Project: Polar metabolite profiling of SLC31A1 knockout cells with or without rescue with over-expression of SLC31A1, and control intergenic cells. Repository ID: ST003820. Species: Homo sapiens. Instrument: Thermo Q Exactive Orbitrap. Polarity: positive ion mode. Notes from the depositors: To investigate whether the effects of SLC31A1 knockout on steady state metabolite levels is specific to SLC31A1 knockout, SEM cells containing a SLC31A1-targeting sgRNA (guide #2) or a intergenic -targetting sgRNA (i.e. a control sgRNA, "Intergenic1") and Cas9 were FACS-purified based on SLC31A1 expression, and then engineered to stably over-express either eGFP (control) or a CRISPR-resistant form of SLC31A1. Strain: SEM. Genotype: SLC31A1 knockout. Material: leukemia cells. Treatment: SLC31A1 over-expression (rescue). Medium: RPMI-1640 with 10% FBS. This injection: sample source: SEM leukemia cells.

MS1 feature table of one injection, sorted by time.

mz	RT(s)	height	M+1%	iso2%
73.040	381	1.7e5	-	-
159.085	383	3.3e5	-	-
87.026	383	1.9e5	-	-
139.073	383	1.7e5	-	-
118.123	384	2.2e6	7	-
155.069	384	2.1e6	-	-
158.068	384	2.0e6	-	-
172.072	384	1.4e6	8	-
135.028	384	5.6e5	-	-
178.123	384	5.3e5	-	-
155.075	384	3.4e5	-	-
289.137	384	2.6e5	-	-
173.056	384	2.4e5	-	-
199.105	384	2.4e5	-	-
90.052	384	2.3e5	-	-
392.288	384	2.0e5	-	-
201.038	384	1.6e5	-	-
282.120	386	7.5e5	14	-
142.097	386	6.0e5	-	-
137.045	386	6.0e5	-	-
254.102	386	3.4e5	-	-
200.164	386	3.1e5	-	-
150.052	386	2.7e5	-	-
138.076	386	2.7e5	-	-
90.058	386	2.1e5	-	-
72.044	388	1.7e6	-	-
157.170	388	2.0e5	-	-
157.078	389	1.5e5	-	-
119.081	391	4.5e5	-	-
222.097	391	3.3e5	-	-
174.033	391	2.0e5	-	-
328.187	391	1.7e5	-	-
159.069	392	5.6e5	-	-
159.082	392	5.3e5	-	-
141.059	392	4.7e5	-	-
218.175	392	4.7e5	-	-
141.070	392	3.9e5	-	-
264.129	392	2.7e5	-	-
289.120	392	2.5e5	-	-
221.059	392	2.4e5	-	-
150.112	394	1.1e6	-	-
309.065	394	5.1e5	-	-
141.076	394	2.6e5	-	-
168.113	394	2.6e5	-	-
197.103	394	2.5e5	-	-
209.103	394	2.4e5	-	-
284.070	394	2.2e5	-	-
116.082	394	2.1e5	-	-
234.134	394	2.0e5	-	-
134.071	394	1.8e5	-	-
130.061	394	1.8e5	-	-
113.090	394	1.7e5	-	-
89.071	394	1.6e5	-	-
159.083	396	6.7e5	-	-
141.072	396	5.7e5	-	-
141.060	396	4.5e5	-	-
121.069	396	2.8e5	-	-
141.073	396	2.7e5	-	-
90.058	396	2.6e5	-	-
74.060	396	2.3e5	-	-
159.023	396	2.0e5	-	-
185.092	397	1.0e6	10	-
170.118	397	7.4e5	17	-
160.074	397	6.5e5	-	-
182.067	397	5.5e5	-	-
142.063	397	5.3e5	-	-
164.082	397	5.2e5	-	-
123.066	397	4.7e5	-	-
195.088	397	4.7e5	-	-
194.104	397	3.0e5	-	-
230.102	397	2.7e5	-	-
295.050	397	2.4e5	-	-
208.119	397	2.4e5	-	-
431.385	397	2.4e5	-	-
177.113	397	2.3e5	-	-
189.113	397	1.9e5	-	-
178.098	397	1.9e5	-	-
91.052	397	1.6e5	-	-
247.130	397	1.6e5	-	-
155.081	399	2.3e6	7	-
440.944	399	1.2e6	-	-
95.060	399	8.7e5	-	-
159.070	399	6.2e5	-	-
263.050	399	5.2e5	-	-
214.119	399	4.6e5	-	-
237.054	399	3.5e5	-	-
137.071	399	3.4e5	-	-
244.129	399	3.1e5	-	-
185.073	399	3.0e5	-	-
159.130	399	2.0e5	-	-
186.160	400	1.0e6	11	-
233.150	400	1.7e5	-	-
262.025	400	1.6e5	-	-
103.956	402	1.6e5	-	-
204.134	404	5.4e5	-	-
206.077	404	3.1e5	-	-
102.091	404	3.1e5	-	-
128.953	404	2.4e5	-	-
185.201	404	2.3e5	-	-
441.947	404	1.9e5	-	-
